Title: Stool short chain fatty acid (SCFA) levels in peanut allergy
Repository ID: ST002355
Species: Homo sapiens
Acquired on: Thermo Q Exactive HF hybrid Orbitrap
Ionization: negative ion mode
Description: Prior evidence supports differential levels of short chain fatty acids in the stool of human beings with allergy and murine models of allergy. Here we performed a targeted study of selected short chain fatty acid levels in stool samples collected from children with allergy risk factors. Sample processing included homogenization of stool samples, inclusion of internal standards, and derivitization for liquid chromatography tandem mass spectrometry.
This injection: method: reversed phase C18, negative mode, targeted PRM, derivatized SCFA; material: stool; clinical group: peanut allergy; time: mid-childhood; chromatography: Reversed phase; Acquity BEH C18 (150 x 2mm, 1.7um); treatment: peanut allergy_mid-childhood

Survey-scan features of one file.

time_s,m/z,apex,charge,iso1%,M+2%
365,387.115,4.0e3,-,-,-
365,240.994,9.8e3,-,-,-
365,265.851,8.0e3,-,-,-
365,411.855,5.9e3,-,-,-
365,354.896,4.7e3,-,-,-
366,159.886,4.3e3,-,-,-
366,322.152,2.3e4,1,14,-
366,362.184,2.1e4,1,18,-
366,186.113,4.7e3,-,-,-
366,289.890,3.8e3,-,-,-
367,235.991,1.0e4,-,-,-
367,301.941,4.8e3,-,-,-
367,263.890,3.8e3,-,-,-
367,307.105,9.9e3,-,-,-
367,153.996,6.4e3,-,-,-
367,174.997,7.7e3,-,-,-
367,192.890,5.5e3,-,-,-
367,191.107,3.9e3,-,-,-
368,180.923,7.7e3,-,-,-
368,181.016,5.9e3,-,-,-
368,249.031,5.1e3,-,-,-
368,318.875,4.7e3,-,-,-
368,322.893,4.1e3,-,-,-
368,290.904,4.1e3,-,-,-
368,438.874,3.9e3,-,-,-
368,261.135,6.0e3,-,-,-
368,334.881,4.4e3,-,-,-
368,180.812,3.9e3,-,-,-
368,398.887,3.8e3,-,-,-
368,421.135,1.5e4,-,-,-
368,416.143,1.0e4,-,-,-
368,267.848,5.9e3,-,-,-
368,340.887,4.8e3,-,-,-
368,176.884,4.3e3,-,-,-
368,377.858,4.0e3,-,-,-
368,327.860,3.7e3,-,-,-
369,389.124,1.6e4,-,-,-
369,235.862,9.5e3,-,-,-
369,174.914,7.8e3,-,-,-
369,391.121,6.5e3,-,-,-
369,342.948,4.2e3,-,-,-
369,196.894,4.1e3,-,-,-
369,387.115,4.0e3,-,-,-
369,314.874,3.9e3,-,-,-
369,196.947,1.3e4,-,-,-
369,207.878,5.4e3,-,-,-
369,254.906,4.8e3,-,-,-
369,283.954,4.0e3,-,-,-
369,265.890,1.4e4,-,-,-
369,296.089,9.5e3,-,-,-
369,377.136,6.0e3,-,-,-
369,285.927,4.9e3,-,-,-
369,193.926,4.4e3,-,-,-
369,328.895,4.2e3,-,-,-
369,356.924,4.2e3,-,-,-
370,268.008,8.7e3,-,-,-
370,263.150,8.6e3,-,-,-
370,211.097,7.0e3,-,-,-
370,308.142,6.2e3,-,-,-
370,300.920,4.0e3,-,-,-
370,341.906,3.7e3,-,-,-
370,191.144,7.8e3,-,-,-
370,464.879,4.5e3,-,-,-
370,405.877,4.3e3,-,-,-
370,159.869,4.2e3,-,-,-
370,321.084,4.0e3,-,-,-
370,240.903,3.7e3,-,-,-
371,159.886,3.9e3,-,-,-
371,393.850,3.8e3,-,-,-
371,196.947,1.4e4,-,-,-
371,169.050,6.0e3,-,-,-
371,207.919,5.3e3,-,-,-
371,303.932,4.4e3,-,-,-
371,186.888,4.1e3,-,-,-
371,239.129,4.2e3,-,-,-
372,344.110,1.2e4,-,-,-
372,294.986,5.3e3,-,-,-
372,423.008,5.4e3,-,-,-
372,160.915,4.5e3,-,-,-
372,248.892,4.3e3,-,-,-
372,435.107,7.2e3,-,-,-
372,286.913,6.9e3,-,-,-
372,412.098,5.9e3,-,-,-
372,316.875,4.4e3,-,-,-
372,489.872,4.2e3,-,-,-
372,155.931,4.0e3,-,-,-
372,241.102,8.2e3,-,-,-
372,389.102,5.1e3,-,-,-
372,186.113,4.5e3,-,-,-
372,201.076,4.1e3,-,-,-
373,206.057,6.1e3,-,-,-
373,274.961,3.9e3,-,-,-
373,469.914,4.4e3,-,-,-
373,256.921,3.9e3,-,-,-
373,238.083,8.2e3,-,-,-
373,368.072,5.6e3,-,-,-
373,352.077,5.6e3,-,-,-
373,314.874,3.8e3,-,-,-
374,389.892,3.8e3,-,-,-
374,196.944,3.7e3,-,-,-
374,390.902,4.1e3,-,-,-
375,257.909,4.9e3,-,-,-
375,172.937,4.5e3,-,-,-
375,354.968,1.2e4,-,-,-
375,393.044,4.9e3,-,-,-
375,208.961,4.6e3,-,-,-
375,325.907,3.9e3,-,-,-
375,357.954,1.2e4,-,-,-
375,356.965,1.1e4,-,-,-
375,258.066,7.2e3,-,-,-
375,182.921,6.3e3,-,-,-
375,207.919,5.4e3,-,-,-
375,293.045,5.2e3,-,-,-
375,159.869,3.8e3,-,-,-
376,191.931,5.6e3,-,-,-
376,453.856,5.2e3,-,-,-
376,236.759,4.3e3,-,-,-
376,224.803,3.8e3,-,-,-
376,385.868,3.7e3,-,-,-
376,320.064,2.1e4,-,-,-
376,267.909,1.2e4,-,-,-
376,245.103,5.2e3,-,-,-
376,235.990,1.0e4,-,-,-
376,398.887,4.6e3,-,-,-
376,180.812,4.5e3,-,-,-
376,174.996,7.5e3,-,-,-
376,190.904,4.4e3,-,-,-
376,309.085,4.3e3,-,-,-
377,249.030,4.2e3,-,-,-
377,242.875,3.7e3,-,-,-
377,155.931,4.4e3,-,-,-
377,303.932,4.1e3,-,-,-
377,377.072,4.7e3,-,-,-
377,176.884,4.3e3,-,-,-
377,321.912,3.7e3,-,-,-
378,291.110,1.0e4,-,-,-
378,416.072,5.9e3,-,-,-
378,408.122,4.9e3,-,-,-
379,302.079,1.6e4,-,-,-
379,348.084,9.3e3,-,-,-
379,334.881,4.2e3,-,-,-
379,296.089,4.0e3,-,-,-
379,189.889,4.0e3,-,-,-
379,322.152,2.0e4,1,17,-
379,218.934,5.2e3,-,-,-
379,489.872,4.4e3,-,-,-
379,239.129,4.1e3,-,-,-
379,157.086,4.9e3,-,-,-
379,395.962,4.3e3,-,-,-
379,364.878,3.7e3,-,-,-
380,320.118,9.4e3,-,-,-
380,352.129,8.3e3,-,-,-
380,383.030,5.5e3,-,-,-
380,433.837,4.7e3,-,-,-
380,264.910,3.9e3,-,-,-
380,282.884,3.8e3,-,-,-
380,347.137,1.2e4,-,-,-
380,381.032,6.1e3,-,-,-
380,287.079,7.1e3,-,-,-
380,286.970,4.4e3,-,-,-
380,172.982,4.2e3,-,-,-
380,318.952,4.2e3,-,-,-
380,393.850,4.1e3,-,-,-
380,412.098,3.9e3,-,-,-
380,289.891,3.8e3,-,-,-
380,382.193,1.1e4,-,-,-
380,235.862,1.0e4,-,-,-
380,174.914,7.9e3,-,-,-
380,344.110,5.1e3,-,-,-
380,180.813,5.0e3,-,-,-
380,401.072,4.7e3,-,-,-
381,204.966,4.0e3,-,-,-
381,194.988,4.0e3,-,-,-
381,250.047,1.7e4,-,-,-
381,187.941,8.6e3,-,-,-
381,378.964,4.3e3,-,-,-
381,350.061,7.6e3,-,-,-
382,279.110,2.1e4,-,-,-
382,396.066,1.8e4,-,-,-
382,161.045,4.6e3,-,-,-
382,255.882,4.0e3,-,-,-
382,166.926,9.0e3,-,-,-
382,365.889,6.2e3,-,-,-
382,168.923,3.8e3,-,-,-
382,196.947,1.4e4,-,-,-
382,393.103,1.4e4,-,-,-
382,235.990,8.5e3,-,-,-
382,174.997,6.5e3,-,-,-
382,208.036,6.4e3,-,-,-
382,181.016,5.0e3,-,-,-
382,181.917,4.4e3,-,-,-
382,421.047,4.3e3,-,-,-
382,207.984,3.9e3,-,-,-
382,249.030,3.8e3,-,-,-
383,189.889,3.9e3,-,-,-
383,385.868,3.7e3,-,-,-
383,208.973,3.9e3,-,-,-
383,398.887,3.9e3,-,-,-
383,266.910,7.5e3,-,-,-
383,337.116,4.9e3,-,-,-
